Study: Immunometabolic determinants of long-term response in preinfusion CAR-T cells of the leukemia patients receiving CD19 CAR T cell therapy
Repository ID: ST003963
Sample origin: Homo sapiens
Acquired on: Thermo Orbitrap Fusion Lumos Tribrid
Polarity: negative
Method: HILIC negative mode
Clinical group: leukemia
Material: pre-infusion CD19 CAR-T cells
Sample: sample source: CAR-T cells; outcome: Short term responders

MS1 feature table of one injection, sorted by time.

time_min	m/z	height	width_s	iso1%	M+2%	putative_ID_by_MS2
0.03	248.9732	1.9e7	1	2	-
0.04	116.9285	3.4e7	4	-	-
0.04	158.9391	1.1e7	20	2	-
0.04	161.9136	1.8e6	3	-	-
0.04	114.9342	1.6e6	4	-	-
0.04	159.9392	1.5e6	15	-	-
0.04	194.9060	5.0e5	10	-	-
0.04	255.2329	4.2e5	3	20	-
0.04	283.2642	3.9e5	3	17	-
0.04	94.9807	3.6e5	6	-	-
0.05	72.0091	3.4e5	6	-	-
0.06	114.0197	4.2e5	33	-	-
0.08	112.9857	7.7e6	16	-	-
0.08	232.9246	8.4e5	45	-	-
0.08	119.0170	7.4e5	20	-	-
0.08	256.9610	5.1e5	31	-	-
0.08	121.0295	4.2e5	5	-	-
0.08	202.0901	5.8e5	5	-	-
0.08	72.9931	4.6e5	11	-	-
0.10	115.0401	7.1e5	42	-	-
0.11	100.0040	7.0e5	30	-	-
0.12	134.8947	4.9e5	26	-	-
0.13	134.0472	8.2e5	39	-	-	Adenine, C5H5N5 [M-H]-
0.14	121.0295	5.7e5	10	-	-
0.16	101.0244	7.2e5	10	-	-	C4H5O3-
0.16	87.0088	5.8e5	13	4	-
0.16	75.0087	6.2e5	13	-	-
0.16	94.9807	3.2e5	5	-	-
0.18	129.0557	4.4e5	46	-	-	C6H9O3-
0.18	89.0244	4.0e5	10	-	-
0.18	114.9362	3.5e5	12	-	-
0.19	85.0043	3.4e6	10	2	-	C2HN2O2-
0.22	101.0244	6.8e5	34	6	-	C4H5O3-
0.22	89.0244	4.1e5	25	-	-	C3H5O3-
0.23	112.9991	5.7e5	12	-	-
0.24	155.0018	1.1e6	53	-	-
0.25	85.0043	3.3e6	4	-	-	C2HN2O2-
0.25	137.9405	1.6e6	20	-	-
0.25	75.0087	6.7e5	24	-	-
0.25	87.0087	5.4e5	5	-	-
0.25	93.0094	4.4e5	13	-	-
0.25	213.0555	4.0e5	3	13	-
0.25	92.9749	3.4e5	54	-	-
0.25	94.9806	3.2e5	7	-	-
0.29	202.0899	6.0e5	6	-	-
0.29	263.9397	3.2e5	51	-	-
0.32	85.0043	2.7e6	36	-	-	C2HN2O2-
0.34	202.0894	3.9e5	12	-	-
0.36	116.9285	6.3e6	4	0	-
0.36	141.0169	5.9e5	51	-	-
0.36	121.0295	3.6e5	10	-	-
0.37	93.0094	4.6e5	7	-	-
0.42	232.9753	4.1e5	34	-	-
0.47	202.0898	5.6e5	8	-	-
0.47	112.9991	4.8e5	3	4	-
0.47	93.0094	4.0e5	11	-	-
0.51	116.9285	6.6e6	18	-	-
0.51	119.0170	6.8e5	15	-	-
0.52	112.9992	4.7e5	4	-	-
0.52	87.0088	4.4e5	7	-	-
0.54	72.9931	3.5e5	22	-	-
0.54	94.9807	3.2e5	10	-	-
0.56	112.9992	4.2e5	5	-	-
0.61	146.9660	4.4e5	44	-	-
0.62	298.9426	3.7e7	3	4	4
0.62	202.0900	5.2e5	8	-	-
0.63	100.9461	3.5e5	2	-	-
0.64	98.9491	1.1e6	3	-	-
0.64	112.9992	3.9e5	7	-	-
0.64	100.0040	3.4e5	10	-	-
0.65	87.0087	3.8e5	16	-	-
0.66	137.9405	1.9e6	38	4	-
0.66	121.0295	3.2e5	4	-	-
0.67	239.0673	6.1e5	3	9	-	C10H11N2O5-
0.71	116.9285	6.1e6	13	-	-
0.72	93.0094	4.2e5	10	-	-
0.72	75.0087	5.2e5	6	-	-
0.76	421.2266	6.4e5	3	21	-	C20H37O7S-
0.77	135.9451	5.1e6	58	-	-
0.78	279.1633	5.2e6	4	14	4
0.78	293.1782	1.6e6	4	-	-	C17H25O4-
0.78	473.2824	1.2e6	3	32	5	C28H42O4P-
0.78	134.0472	5.9e5	4	-	-	C5H5N5 [M-H]-
0.79	323.1896	2.2e6	3	14	-
0.79	290.9686	4.1e5	52	-	-
0.80	265.1477	4.8e6	4	13	4
0.80	98.9491	1.5e6	9	-	-
0.80	309.1739	9.5e5	3	14	-
0.80	100.9461	4.6e5	5	-	-
0.81	367.2157	7.9e5	4	18	-
0.81	115.0400	4.2e5	5	-	-
0.82	288.9956	2.2e6	257	-	-
0.82	695.3124	1.8e6	3	39	10
0.82	353.2002	3.8e5	4	19	-
0.82	399.1235	3.5e5	10	-	-
0.82	89.0244	3.4e5	4	-	-
0.84	93.0094	4.2e5	5	-	-
0.84	250.1447	4.1e5	6	14	-
0.85	165.0408	3.3e5	4	-	-
0.86	98.9491	6.2e5	9	-	-
0.86	233.1545	3.6e5	4	18	-
0.88	416.0222	7.6e5	3	10	-
0.88	119.0349	5.1e5	52	-	-
0.88	313.0785	4.6e5	3	20	16
0.88	93.0094	3.7e5	3	-	-
0.90	239.0595	2.9e6	2	-	-
0.90	223.0282	2.5e6	2	-	-
0.90	240.0592	3.4e5	2	-	-
0.91	287.9940	1.4e7	256	-	-
0.91	393.2778	1.4e6	3	21	29
0.91	172.9579	1.3e6	4	-	-
0.91	117.9287	9.1e5	24	-	-
0.91	285.9998	7.0e5	257	11	-
0.91	119.0350	6.6e5	4	-	-
0.91	112.9993	4.4e5	5	-	-
0.92	339.1998	1.6e7	4	21	4
0.92	417.3222	7.9e6	4	23	4
0.92	365.3424	1.9e6	4	25	-	C24H45O2-
0.92	385.3114	9.8e5	2	21	-
0.92	114.9363	8.1e5	11	-	-
0.92	357.2800	7.4e5	4	25	-
0.92	260.1285	7.2e5	5	30	-
0.92	359.2957	6.0e5	2	25	-
0.92	363.3272	4.7e5	3	-	-
0.92	361.3113	4.6e5	3	-	-
0.92	72.9931	3.7e5	172	-	-
0.92	387.3270	3.7e5	3	-	-
0.92	411.2423	3.7e5	7	-	-
0.92	202.0408	3.6e5	3	-	-
0.92	123.9021	3.6e5	55	-	-
0.92	154.9474	3.3e5	5	-	-
0.92	80.9743	3.3e5	6	-	-
0.92	455.2686	3.2e5	4	-	-
0.92	353.2158	3.2e5	3	-	-
0.93	325.1842	4.2e7	4	20	4
0.93	331.2642	6.6e6	3	23	-
0.93	333.2799	1.5e6	2	24	-
0.93	307.2644	1.3e6	3	20	-
0.93	309.2801	7.5e5	3	20	-
0.93	365.2463	7.1e5	6	22	36
0.93	337.3113	4.5e5	2	-	-
0.93	201.6816	3.6e5	5	-	-
0.94	311.1686	5.9e7	4	19	4	C17H27O3S-
0.94	389.2909	8.4e6	4	22	3
0.94	303.2329	6.8e6	4	20	-	FA 20:4, C20H32O2 [M-H]-
0.94	283.2642	6.8e6	4	18	2
0.94	281.2486	4.9e6	4	20	3
0.94	329.2486	4.5e6	3	23	-	C22H34O2 [M-H]-
0.94	305.2487	3.0e6	3	22	-
0.94	183.0118	6.3e5	4	-	-
0.94	428.3381	4.2e5	4	-	-
0.94	202.4728	4.0e5	7	-	-
0.94	201.3521	3.3e5	5	-	-
0.95	297.1529	3.4e7	3	16	4	C16H25O3S-
0.95	202.0643	3.6e6	5	-	-
0.95	202.0931	3.0e6	2	-	-
0.95	202.0900	3.0e6	6	-	-
0.95	202.0612	2.7e6	2	-	-
0.95	327.2330	2.3e6	4	24	-
0.95	202.0581	2.0e6	4	-	-
0.95	279.2329	1.4e6	4	20	-
0.95	202.1025	1.2e6	2	-	-
0.95	202.0962	1.2e6	5	-	-
0.95	202.0522	1.1e6	4	-	-
0.95	201.9985	8.2e5	3	-	-
0.95	202.0364	7.3e5	2	-	-
0.95	202.0464	6.7e5	5	-	-
0.95	202.0995	6.3e5	5	-	-
0.95	202.4750	6.0e5	5	43	-
0.95	301.2173	5.6e5	4	-	-
0.95	323.1687	5.1e5	4	19	42
0.95	178.2923	3.9e5	4	-	-
0.95	431.3014	3.7e5	4	-	-
0.95	267.2328	3.5e5	4	-	-
0.95	89.8136	3.3e5	4	-	-
0.96	255.2329	2.9e6	5	17	-
0.96	309.1529	5.4e5	4	-	-
0.96	201.6864	3.4e5	5	-	-
0.97	112.9857	1.2e7	42	2	1
0.97	253.2173	9.9e5	4	16	-
0.98	473.2180	6.6e5	4	27	-
0.98	165.0409	4.2e5	3	-	-
0.99	116.9286	9.8e6	6	-	-
0.99	117.9287	1.1e6	5	-	-
0.99	297.2433	8.6e5	3	21	-
0.99	138.0197	7.2e5	3	-	-
0.99	213.9636	6.1e5	4	-	-	C7H4NO3S2-
0.99	277.1840	5.7e5	3	-	-
0.99	291.1997	3.2e5	3	-	-
1.00	158.9391	7.8e6	39	-	-
1.00	269.2122	6.2e5	3	-	-
1.00	144.9599	3.7e5	3	-	-
1.00	433.3168	3.2e5	2	23	-
1.01	293.1757	3.8e6	3	14	-	C17H25O4-
1.01	236.1053	1.3e6	3	-	-
1.01	100.9336	1.2e6	2	-	-
1.01	223.0282	1.1e6	2	-	-
1.01	277.1444	9.8e5	2	-	-
1.01	221.1545	9.4e5	3	14	-
1.01	121.0295	9.2e5	2	13	-
1.01	445.1997	9.2e5	2	23	-	C21H34O8P-
1.01	271.2278	8.8e5	3	17	-
1.01	299.2590	6.7e5	3	22	-
1.01	171.1026	4.8e5	3	-	-
1.01	135.0452	4.3e5	3	-	-
1.01	85.0043	1.7e6	243	-	-	C2HN2O2-
1.01	242.1761	1.4e6	3	11	-	C13H24NO3-
1.01	401.0408	7.6e5	2	-	-
1.01	228.1603	5.6e5	3	12	-
1.01	232.9752	5.5e5	3	-	-
1.01	87.0088	3.9e5	10	-	-
1.01	463.3279	3.8e5	2	-	-
1.02	790.5609	3.5e5	3	-	-
1.03	141.0169	7.9e5	12	-	-
1.03	119.0170	4.4e5	4	-	-
1.05	112.9992	4.3e5	31	-	-
1.06	75.0087	6.7e5	28	-	-
1.06	115.0401	5.4e5	24	-	-	C5H7O3-
1.06	89.0244	4.4e5	30	-	-	C3H5O3-
1.10	101.0244	4.5e5	18	-	-
1.12	134.8946	6.3e5	7	-	-
1.12	132.9234	5.1e5	4	-	-
1.13	134.0472	1.1e6	17	6	-	Adenine, C5H5N5 [M-H]-
1.13	290.9686	6.6e5	15	12	-
1.13	121.0295	3.7e5	7	-	-
1.15	202.0899	4.3e5	6	-	-
1.16	132.9234	5.4e5	2	-	-
1.17	135.9450	3.3e6	5	-	-
1.17	100.9336	3.0e6	12	-	-
1.17	130.9442	2.0e6	9	-	-
1.17	115.9207	1.3e6	12	-	-
1.17	137.9405	1.3e6	5	-	-
1.17	119.0349	6.2e5	256	-	-	C4H7O4-
1.17	87.0087	4.1e5	14	-	-
1.17	263.9397	3.5e5	12	16	6
1.17	155.0018	1.2e6	49	-	-
1.17	119.0170	1.1e6	19	-	-
1.17	179.0381	3.8e5	30	8	-
1.17	101.9338	3.2e5	5	-	-
1.18	132.9235	4.8e5	4	-	-
1.19	116.9285	4.4e6	3	-	-
1.19	94.9806	3.7e5	62	-	-
1.20	232.9246	1.0e6	13	-	-
1.20	256.9610	5.8e5	12	-	-
1.20	117.9287	5.2e5	121	-	-
1.20	196.9946	4.4e5	13	-	-
1.21	82.9541	7.1e5	10	-	-
1.25	121.0295	5.3e5	25	-	-
1.25	202.0900	3.5e5	6	-	-
1.26	112.9857	9.9e6	17	2	1
1.26	137.9405	1.9e6	34	-	-
1.26	172.9579	1.1e6	8	-	-
1.29	207.0117	4.7e5	17	11	-	C10H7O3S-
1.30	116.9285	4.2e6	18	-	-
1.40	146.9660	7.1e5	9	-	-
1.41	248.9731	1.9e6	91	-	-
1.41	110.9758	7.1e5	13	-	-
1.41	171.0121	6.6e5	18	6	-	C7H7O3S-
1.41	161.9136	5.8e5	23	-	-
1.41	134.8947	4.0e5	4	-	-
1.43	293.1758	8.2e5	3	16	-
1.47	134.8946	3.4e5	6	-	-
1.48	242.1761	8.9e5	11	13	-	C13H24NO3-
1.49	115.0400	3.2e5	3	-	-
1.50	146.9660	9.4e5	17	-	-
1.51	112.9857	6.3e6	2	-	-
1.59	116.9285	3.6e6	9	-	-
1.59	134.8946	3.5e5	6	-	-
1.66	115.0400	3.4e5	9	-	-
1.72	202.0900	4.7e5	27	-	-
1.72	75.0087	4.1e5	28	-	-
1.72	115.0400	3.6e5	6	-	-
1.73	134.0472	5.2e5	25	-	-
1.73	87.0087	3.5e5	19	-	-
1.74	112.9991	3.2e5	20	-	-
1.74	135.9452	4.1e6	2	-	-
1.82	112.9857	9.6e6	26	-	-
1.82	133.9918	5.9e5	19	-	-
1.82	132.0762	4.3e5	15	-	-
1.82	115.0400	3.9e5	6	-	-
1.82	87.0087	3.8e5	10	-	-
1.83	116.9285	3.9e6	19	-	-
1.83	83.0250	1.1e6	30	-	-
1.92	134.0472	5.0e5	4	-	-
1.92	75.0087	4.2e5	6	-	-
1.93	87.0087	3.3e5	15	-	-
1.93	202.0643	3.2e5	9	-	-
1.94	135.9451	5.8e6	58	-	-
1.95	137.9405	2.3e6	58	-	-
1.95	114.9363	5.1e5	118	-	-
1.96	134.0472	5.1e5	3	-	-
1.96	109.9420	3.2e5	54	-	-
1.97	139.9381	3.4e5	56	-	-
2.02	134.0472	5.2e5	7	-	-
2.03	75.0087	4.1e5	7	-	-
2.03	202.0900	3.6e5	6	-	-
2.03	115.0400	3.5e5	5	-	-
2.04	129.0557	5.1e5	155	-	-	C6H9O3-
2.07	112.9856	1.0e7	19	-	-
2.07	133.9918	3.4e5	7	-	-
2.07	263.9397	3.2e5	151	-	-
2.08	115.0400	3.5e5	3	-	-
2.11	134.0472	5.6e5	7	-	-
2.14	121.0295	3.6e5	28	-	-
2.18	87.0087	3.2e5	30	-	-
2.19	202.0899	3.5e5	4	-	-
2.24	75.0087	4.1e5	19	-	-
2.25	115.0400	3.6e5	12	-	-
2.29	134.0472	5.5e5	6	-	-	C5H5N5 [M-H]-
2.32	202.0897	6.2e5	10	-	-
2.32	202.0643	5.2e5	25	-	-
2.32	115.0400	3.2e5	3	-	-
2.33	112.9856	9.1e6	6	2	-
2.33	155.0018	1.1e6	87	-	-
2.33	172.9578	1.0e6	2	-	-
2.34	121.0295	3.5e5	6	-	-
2.36	202.0899	4.7e5	5	-	-
2.40	78.9188	5.3e5	4	-	-
2.40	115.0400	3.4e5	4	-	-
2.45	111.0200	6.7e5	20	-	-	C4H3N2O2-
2.48	75.0087	3.9e5	8	-	-
2.50	202.0899	3.2e5	10	-	-
2.58	115.0400	3.5e5	11	-	-
2.59	75.0087	3.9e5	2	-	-
2.59	93.0094	3.3e5	18	-	-
2.60	116.9285	3.2e6	62	-	-
2.60	78.9189	1.6e6	10	-	-
2.62	75.0087	3.8e5	8	-	-
2.64	121.0295	3.3e5	16	-	-
2.67	87.0087	3.2e5	4	-	-
2.68	112.9857	8.9e6	48	-	-
2.69	78.9188	1.6e6	3	-	-
2.72	80.9169	1.3e6	4	-	-
2.73	115.0400	3.4e5	4	-	-
2.76	80.9168	1.7e6	7	-	-
2.78	202.0643	4.0e5	6	-	-
2.78	75.0087	3.6e5	15	-	-
2.84	78.9189	1.2e6	3	-	-
2.85	202.0900	4.3e5	2	-	-
2.89	80.9168	1.5e6	7	-	-
2.92	111.0201	6.1e5	23	-	-
2.96	111.0200	5.9e5	2	-	-
3.02	78.9189	2.1e6	18	-	-
3.02	137.9405	1.5e6	57	-	-
3.02	122.9758	4.5e5	8	-	-	C2H3O4S-
3.04	101.0244	5.0e5	85	6	-	C4H5O3-
3.11	75.0087	3.7e5	12	-	-
3.13	119.0170	6.9e5	54	-	-
3.14	122.9757	3.3e5	8	-	-	C2H3O4S-
3.17	137.0356	9.9e5	48	-	-	C6H5N2O2-
3.17	111.0200	5.0e5	44	-	-
3.17	115.0400	3.9e5	28	-	-
3.20	135.9452	2.2e6	2	-	-
3.21	202.0899	5.4e5	13	-	-
3.21	122.9757	3.4e5	4	-	-	C2H3O4S-
3.26	202.0899	3.4e5	4	-	-
3.28	122.9757	3.2e5	2	-	-	C2H3O4S-
3.37	155.0017	8.8e5	75	-	-
3.40	134.0472	5.5e5	46	-	-	Adenine, C5H5N5 [M-H]-
3.48	122.9757	3.7e5	3	-	-	C2H3O4S-
3.50	75.0087	3.7e5	26	-	-
3.52	202.0643	5.4e5	14	-	-
3.52	122.9757	3.3e5	2	-	-	C2H3O4S-
3.58	112.9856	6.4e6	29	-	-
3.58	122.9757	4.8e5	4	-	-	C2H3O4S-
3.61	122.9757	3.3e5	3	-	-	C2H3O4S-
3.68	122.9757	3.8e5	18	-	-	C2H3O4S-
3.71	164.0433	9.3e5	60	-	-
3.73	202.0894	3.5e5	14	-	-
3.73	115.0400	3.3e5	6	-	-
3.75	119.0170	7.1e5	87	-	-
3.78	75.0087	3.7e5	42	-	-
3.78	115.0400	3.2e5	25	-	-
3.92	202.0898	4.3e5	15	-	-
4.04	122.0840	4.2e5	44	-	-
4.04	87.0087	3.3e5	22	-	-
4.09	202.0900	4.3e5	4	-	-
4.14	87.0087	3.3e5	3	8	-
4.19	172.9578	6.0e5	2	-	-
4.20	87.0087	3.6e5	6	-	-
4.24	135.0312	9.4e5	14	7	-	C5H3N4O-
4.24	122.0840	4.6e5	14	-	-
4.32	112.9858	3.2e6	2	-	-
4.32	202.0897	3.3e5	8	-	-
4.34	87.0087	3.6e5	5	-	-
4.35	202.0643	3.7e5	33	-	-
4.39	141.0169	6.9e5	201	-	-
4.40	134.0472	2.6e6	38	5	-	Adenine, C5H5N5 [M-H]-
4.40	122.0840	4.8e5	9	7	-
4.40	87.0088	4.0e5	99	8	-
4.46	217.0028	4.4e5	72	-	-
4.60	122.0840	4.9e5	6	-	-
4.63	122.0840	5.0e5	5	-	-
4.65	135.0312	1.2e6	14	-	-	C5H3N4O-
4.81	207.0852	1.3e6	17	10	-
4.83	98.0247	4.7e5	24	5	-
4.95	245.0930	4.4e5	7	15	-	N-Acetyltryptophan, C13H14N2O3 [M-H]-
4.99	135.9451	3.3e5	8	-	-
5.07	172.9578	6.1e5	20	-	-
5.07	232.9246	5.5e5	15	-	-
